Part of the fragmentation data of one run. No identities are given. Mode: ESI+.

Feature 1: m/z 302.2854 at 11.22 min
[90.0982, 3],[103.1387, 10],[104.1184, 29],[115.1091, 4],[129.1124, 3],[131.1191, 19],[132.1159, 81],[141.1060, 3],[150.1552, 7],[155.1279, 5],[157.1462, 2],[158.1688, 12],[159.1021, 3],[173.1297, 12],[176.1689, 8],[183.1620, 22],[201.1511, 100],[202.1550, 42],[207.2612, 3],[219.1429, 4],[220.2343, 5],[228.2661, 9],[246.2658, 16],[258.3038, 3],[285.2870, 40]

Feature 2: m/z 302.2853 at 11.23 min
[90.0565, 4],[103.0751, 10],[104.0807, 29],[115.0821, 4],[116.1570, 3],[129.1290, 2],[131.0914, 18],[132.0906, 77],[141.1023, 4],[150.1383, 7],[158.1151, 12],[159.0716, 3],[170.1821, 3],[173.1013, 11],[176.1516, 8],[183.1302, 20],[201.1309, 100],[202.1312, 44],[219.1352, 4],[220.1883, 4],[240.2893, 6],[246.2616, 16],[258.1973, 3],[285.2340, 39]

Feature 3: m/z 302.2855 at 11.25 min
[90.0931, 4],[99.0882, 2],[103.0776, 12],[104.0970, 30],[115.0668, 3],[127.1431, 3],[129.1013, 2],[131.0870, 21],[132.0728, 85],[141.1080, 3],[150.1005, 8],[155.1243, 5],[158.1407, 12],[159.0961, 3],[170.1720, 2],[173.1054, 13],[176.1404, 10],[183.1323, 23],[201.1392, 100],[202.1674, 43],[219.1582, 3],[220.1848, 4],[228.2164, 10],[240.2918, 7],[246.3042, 17],[258.2788, 4],[284.3392, 13],[285.2430, 35]

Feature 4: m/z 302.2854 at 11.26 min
[90.0494, 4],[99.0866, 2],[103.0960, 11],[104.0898, 31],[115.1098, 4],[116.1464, 3],[129.1113, 2],[131.1359, 21],[132.0819, 84],[141.0917, 4],[150.1121, 8],[155.1338, 5],[157.1154, 2],[158.1232, 11],[159.0978, 3],[173.1356, 14],[176.1624, 9],[183.1425, 23],[201.1487, 100],[202.1186, 42],[219.1864, 4],[220.1880, 5],[228.1961, 9],[246.2397, 20],[258.3010, 3],[285.2576, 32]

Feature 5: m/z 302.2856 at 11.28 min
[101.0752, 2],[103.1184, 12],[104.1213, 31],[116.1432, 3],[129.0954, 2],[131.1423, 23],[132.1113, 83],[141.1446, 4],[150.1256, 7],[155.1308, 5],[157.2072, 3],[158.1662, 13],[159.1725, 4],[173.1487, 13],[176.1130, 10],[183.1444, 20],[201.1536, 100],[202.1410, 43],[219.2437, 4],[220.2283, 5],[228.2538, 10],[246.2810, 17],[258.1510, 4],[284.3384, 11],[285.2419, 28]

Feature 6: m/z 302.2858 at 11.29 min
[90.0923, 5],[103.1148, 12],[104.1007, 28],[115.0836, 4],[116.1342, 3],[129.0698, 3],[131.1230, 20],[132.1065, 84],[141.1359, 4],[150.1313, 8],[155.1371, 4],[157.1249, 2],[158.1367, 13],[159.1655, 3],[170.2091, 2],[173.1217, 13],[176.1400, 10],[183.1482, 19],[201.1558, 100],[202.1198, 43],[219.1407, 4],[220.2397, 4],[228.2234, 9],[246.2356, 16],[258.2374, 3],[285.2414, 29]

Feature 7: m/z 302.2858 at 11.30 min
[90.1273, 4],[103.1387, 12],[129.1187, 3],[131.1622, 21],[132.1587, 89],[150.1501, 7],[155.1623, 5],[157.1533, 2],[158.1956, 13],[159.1799, 4],[173.2148, 14],[176.2117, 9],[183.1832, 22],[201.2148, 100],[202.1951, 41],[219.1663, 4],[220.2280, 5],[228.2722, 10],[258.2620, 3],[285.3170, 23]

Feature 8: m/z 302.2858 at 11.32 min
[90.1074, 3],[99.1181, 3],[103.1185, 11],[104.0929, 31],[116.1215, 3],[122.0850, 2],[129.1632, 3],[131.1181, 24],[132.1184, 90],[141.1129, 4],[150.1268, 7],[155.1370, 5],[158.1590, 12],[170.1704, 3],[173.1433, 14],[183.1726, 21],[201.1444, 100],[202.1471, 43],[219.2771, 3],[220.2618, 4],[228.2384, 8],[246.2918, 15],[258.2554, 3],[285.2870, 19]

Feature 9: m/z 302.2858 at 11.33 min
[103.1391, 12],[104.1257, 33],[127.1471, 2],[129.1640, 3],[131.1328, 21],[132.1330, 92],[141.1569, 5],[150.1346, 8],[155.1686, 5],[158.1811, 13],[159.2050, 3],[173.1522, 12],[176.1705, 11],[183.1802, 23],[201.1731, 100],[202.1676, 44],[219.2168, 3],[220.2803, 5],[228.2705, 8],[246.2841, 14],[258.2838, 4],[285.2652, 17]

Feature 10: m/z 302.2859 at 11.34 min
[90.0866, 4],[103.1136, 13],[104.0926, 35],[115.1042, 3],[116.1569, 3],[122.1155, 2],[129.1207, 2],[131.1153, 25],[132.0843, 100],[141.1035, 5],[150.0929, 9],[155.1343, 6],[158.1569, 14],[159.1042, 4],[173.1121, 13],[176.1390, 11],[183.1479, 22],[201.1360, 96],[202.1495, 41],[219.1234, 3],[220.1591, 4],[228.2346, 8],[240.2510, 5],[246.2920, 15],[258.2433, 4],[284.3370, 11],[285.2261, 13]

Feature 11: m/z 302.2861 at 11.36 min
[90.0630, 4],[103.1230, 14],[104.1104, 33],[115.1255, 4],[122.1589, 3],[129.0912, 3],[131.1641, 25],[132.1306, 100],[150.1057, 9],[155.1475, 5],[158.1829, 14],[159.1434, 4],[170.1994, 3],[173.1415, 13],[176.1681, 11],[183.1688, 22],[201.1540, 89],[202.1476, 39],[219.1687, 3],[220.1665, 3],[228.2610, 8],[246.2686, 16],[258.2928, 4],[285.2674, 10]

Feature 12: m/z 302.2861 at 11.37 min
[90.0618, 3],[99.0869, 2],[103.0829, 15],[104.0952, 34],[115.0823, 4],[116.1424, 3],[129.0682, 2],[131.1258, 26],[132.0918, 100],[141.1065, 4],[150.1449, 8],[155.1186, 5],[158.1323, 14],[159.1453, 4],[170.1655, 4],[173.1277, 11],[176.1474, 13],[183.1308, 17],[201.1366, 80],[202.1213, 38],[214.2130, 2],[219.1528, 3],[220.1899, 4],[228.2484, 7],[240.2711, 6],[246.2689, 16],[258.2710, 5],[284.3571, 15],[285.2693, 6]

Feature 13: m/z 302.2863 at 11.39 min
[90.0528, 4],[103.0860, 15],[104.1057, 35],[106.1237, 2],[116.1212, 3],[122.0849, 2],[129.1210, 3],[131.0866, 25],[132.0852, 100],[141.1136, 3],[150.0956, 8],[155.0636, 4],[157.1630, 2],[158.1441, 19],[159.1735, 2],[170.1344, 3],[173.1440, 12],[176.1395, 13],[183.1333, 19],[201.1184, 82],[202.1286, 35],[214.1909, 2],[219.1523, 3],[220.2085, 3],[228.2607, 8],[246.2607, 14],[258.1909, 5],[285.2809, 7]

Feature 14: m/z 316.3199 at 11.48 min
[102.0823, 31],[106.0951, 100],[146.0733, 13],[158.0954, 4],[215.1331, 6],[216.1582, 6],[228.2312, 7],[242.2725, 2],[254.3182, 8],[255.3138, 4],[257.2291, 2],[270.2909, 3],[271.1295, 16],[273.2539, 5],[280.3381, 4],[284.1346, 9],[285.2016, 6],[287.2722, 2]

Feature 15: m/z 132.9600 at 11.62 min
[87.0249, 7],[88.9894, 86],[90.0884, 4],[91.1044, 4],[101.0355, 100],[105.1007, 29],[118.9956, 3]

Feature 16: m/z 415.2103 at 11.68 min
[119.1251, 100],[127.0714, 6],[133.0884, 14],[151.1165, 4],[158.1477, 3],[161.2090, 3],[189.2045, 3],[203.2110, 3],[215.2070, 3],[217.1975, 3],[229.1943, 4],[239.2360, 3],[243.2614, 5],[247.1905, 7],[252.3156, 3],[259.1614, 3],[277.1860, 9],[279.2388, 5],[295.2004, 38],[301.2463, 11],[302.2366, 16],[303.2417, 5],[321.3640, 9],[322.3567, 15],[339.3482, 35],[340.3728, 44],[355.3255, 3],[356.4330, 3],[359.1960, 16],[369.4068, 3],[371.2573, 3],[379.4113, 3],[383.3323, 7],[387.2882, 4],[396.4667, 20],[397.3677, 21]

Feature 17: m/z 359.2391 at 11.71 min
[106.1436, 3],[167.1730, 5],[175.2188, 2],[185.2064, 21],[189.1293, 4],[197.1647, 3],[209.1244, 4],[221.0204, 2],[233.1108, 2],[243.1562, 3],[247.1453, 6],[249.2771, 3],[269.2913, 6],[271.1237, 3],[274.9617, 4],[285.2733, 6],[289.3359, 3],[297.2137, 3],[299.0852, 100],[302.3606, 3],[303.3008, 14],[313.2566, 19],[314.3635, 4],[315.2313, 14],[316.3264, 4],[323.3084, 5],[327.3051, 34],[329.2847, 5],[330.2296, 4],[331.2962, 6],[341.3496, 68],[345.3848, 5]

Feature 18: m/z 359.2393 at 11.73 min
[167.0837, 8],[185.0858, 27],[201.0996, 5],[237.1721, 5],[241.2665, 4],[243.2090, 4],[247.2472, 6],[259.2469, 4],[275.2738, 6],[284.2110, 5],[285.1870, 7],[289.3053, 8],[297.2616, 4],[299.0769, 100],[303.3154, 10],[313.3270, 21],[315.2719, 24],[323.2771, 8],[327.2444, 36],[329.3026, 11],[331.2101, 10],[341.3039, 86],[342.3216, 9],[343.1934, 6]

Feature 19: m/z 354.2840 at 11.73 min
[103.1028, 100],[175.0937, 85],[337.3145, 21]

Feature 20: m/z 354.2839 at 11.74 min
[103.0873, 100],[175.1214, 82],[337.3113, 19]

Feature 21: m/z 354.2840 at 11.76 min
[103.1289, 100],[175.1115, 82],[337.3183, 20]

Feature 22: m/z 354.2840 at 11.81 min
[103.1063, 100],[175.1021, 85],[337.3103, 22]

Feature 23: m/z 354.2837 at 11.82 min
[103.1230, 100],[175.0861, 77],[335.2946, 2],[337.3229, 20]

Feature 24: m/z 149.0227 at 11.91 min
[85.0507, 2],[93.1149, 18],[105.1302, 6],[107.1327, 17],[117.0106, 87],[119.0925, 20],[121.0565, 100],[122.1561, 6],[133.1211, 7],[144.9036, 4]

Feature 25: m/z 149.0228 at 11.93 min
[78.0326, 2],[79.0986, 3],[84.9932, 4],[93.1217, 13],[105.1190, 3],[107.1126, 17],[108.1444, 3],[116.9700, 100],[118.9469, 27],[120.0578, 2],[121.1483, 85],[122.1545, 2],[129.0838, 3],[130.9950, 7],[132.1672, 6],[133.0935, 4],[144.9309, 2]

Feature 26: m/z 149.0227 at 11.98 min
[85.0610, 3],[91.0379, 3],[105.0890, 4],[106.0679, 2],[107.1351, 22],[115.0266, 2],[117.0241, 96],[119.0400, 31],[121.0835, 100],[129.0918, 2],[130.1236, 5],[131.0321, 13],[133.1104, 3],[134.0985, 3],[141.0880, 2],[144.9809, 2]

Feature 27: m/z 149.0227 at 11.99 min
[69.0962, 2],[85.0029, 4],[105.1357, 3],[115.0547, 2],[116.9979, 100],[119.0464, 24],[121.0574, 87],[122.1548, 5],[129.1345, 3],[131.1171, 9],[133.1560, 7],[140.9725, 2],[145.0367, 2]

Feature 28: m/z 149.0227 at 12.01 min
[85.0009, 9],[105.1399, 5],[117.0242, 100],[118.9906, 32],[120.1238, 2],[121.0805, 84],[128.9861, 3],[131.1190, 15],[132.1768, 4],[144.9909, 2]

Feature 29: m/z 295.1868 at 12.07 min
[137.0759, 2],[163.0556, 3],[171.1747, 3],[183.0676, 60],[219.0227, 3],[223.1388, 4],[225.2241, 2],[232.8865, 100],[233.9786, 4],[237.2341, 2],[238.3010, 5],[239.1140, 3],[245.2904, 3],[249.2566, 3],[250.2218, 4],[251.0663, 11],[253.2930, 3],[254.2302, 3],[259.1661, 7],[263.2533, 18],[264.1783, 7],[265.0583, 11],[267.3232, 6],[277.2114, 58],[279.2603, 4],[280.2057, 6]

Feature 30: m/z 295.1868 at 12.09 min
[135.1116, 2],[147.0883, 2],[169.2213, 3],[171.1593, 2],[179.2039, 5],[183.0688, 82],[197.1508, 3],[203.1749, 2],[211.1710, 3],[218.7915, 2],[223.1317, 5],[232.9005, 100],[233.9751, 2],[235.1190, 3],[237.2495, 6],[238.2841, 6],[240.2259, 4],[241.2264, 2],[251.0289, 13],[252.1879, 4],[253.1943, 3],[259.1999, 5],[262.2607, 3],[263.2171, 24],[264.2570, 10],[265.1239, 15],[267.2679, 3],[276.2614, 3],[277.2638, 48],[279.2986, 4]

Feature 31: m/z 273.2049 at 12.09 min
[111.1033, 4],[129.0673, 7],[143.0816, 72],[161.0630, 100],[228.1171, 2],[229.1219, 2],[230.1376, 2],[241.2104, 14],[255.2078, 2]

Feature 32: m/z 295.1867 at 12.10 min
[171.1713, 3],[183.0311, 100],[199.1769, 2],[207.1210, 2],[219.0243, 4],[232.8979, 71],[238.2057, 2],[239.2223, 3],[245.2896, 6],[249.1764, 5],[250.2681, 5],[251.0564, 8],[252.1097, 3],[254.2034, 2],[259.0149, 8],[262.2585, 2],[263.2755, 22],[264.2480, 6],[265.1690, 13],[267.2205, 3],[268.9733, 3],[276.3160, 2],[277.2495, 43],[278.1652, 5],[280.3143, 2]

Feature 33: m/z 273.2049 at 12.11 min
[111.0598, 4],[129.1311, 6],[143.0461, 74],[161.0777, 100],[215.1281, 2],[241.2004, 16],[255.2965, 3]

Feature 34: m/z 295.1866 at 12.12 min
[171.0951, 3],[183.1695, 96],[193.1309, 2],[223.1102, 6],[232.9068, 100],[237.2929, 3],[251.2007, 5],[252.2526, 3],[259.1462, 4],[263.3233, 20],[265.2112, 7],[266.2085, 3],[267.2635, 9],[278.2697, 3],[279.1771, 2],[280.2594, 5],[286.7966, 4]

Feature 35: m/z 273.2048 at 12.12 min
[111.1098, 4],[129.0939, 7],[143.0715, 71],[161.0798, 100],[215.1328, 2],[228.2002, 3],[230.1656, 2],[241.2290, 13]

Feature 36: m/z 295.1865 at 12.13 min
[183.1276, 100],[185.1897, 3],[193.1533, 3],[199.1992, 2],[219.0387, 4],[223.2195, 3],[232.9439, 90],[233.9619, 8],[235.2849, 2],[237.2827, 3],[238.2621, 4],[251.2140, 7],[252.2449, 3],[259.0775, 5],[263.3193, 15],[265.0627, 7],[267.2041, 5],[268.3319, 4],[276.2759, 4],[277.2942, 36],[278.0802, 3]

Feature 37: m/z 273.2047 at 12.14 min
[111.1514, 3],[129.0427, 6],[143.0471, 72],[161.0308, 100],[227.2867, 3],[228.1322, 2],[241.1463, 18],[255.0973, 3]

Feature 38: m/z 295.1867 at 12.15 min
[133.1063, 3],[151.1501, 2],[171.1119, 2],[179.1400, 3],[183.0511, 100],[211.1674, 2],[219.0948, 6],[221.1806, 3],[222.8524, 2],[232.9093, 91],[233.9653, 6],[235.2156, 3],[237.2648, 2],[238.2856, 3],[241.2723, 4],[249.1959, 4],[250.2427, 3],[251.0675, 5],[253.2548, 3],[254.2268, 2],[259.2148, 4],[262.3041, 2],[264.3192, 9],[265.0993, 11],[267.0517, 7],[276.3209, 3],[277.3018, 36],[281.2192, 4],[286.7625, 6]

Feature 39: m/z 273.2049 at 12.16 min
[111.0473, 4],[129.1273, 7],[143.0459, 76],[161.0587, 100],[215.1760, 2],[228.1594, 2],[229.0891, 2],[230.1089, 3],[241.1774, 16]

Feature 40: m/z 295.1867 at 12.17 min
[136.1450, 2],[149.1776, 2],[151.1780, 2],[171.1539, 3],[179.2148, 3],[183.0467, 89],[219.0726, 6],[224.2760, 2],[232.8971, 100],[234.0739, 2],[235.1427, 5],[237.1497, 3],[238.2555, 3],[239.2350, 3],[240.2398, 5],[245.3019, 2],[250.2805, 2],[251.0508, 15],[259.0305, 5],[263.2475, 29],[264.2829, 10],[265.2514, 18],[267.3340, 3],[277.3287, 54],[278.0887, 5],[279.2344, 3],[280.2308, 5]

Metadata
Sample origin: Homo sapiens
Instrument: LTQ Orbitrap Velos (Thermo Scientific)
Sample: material: maternal plasma
Title: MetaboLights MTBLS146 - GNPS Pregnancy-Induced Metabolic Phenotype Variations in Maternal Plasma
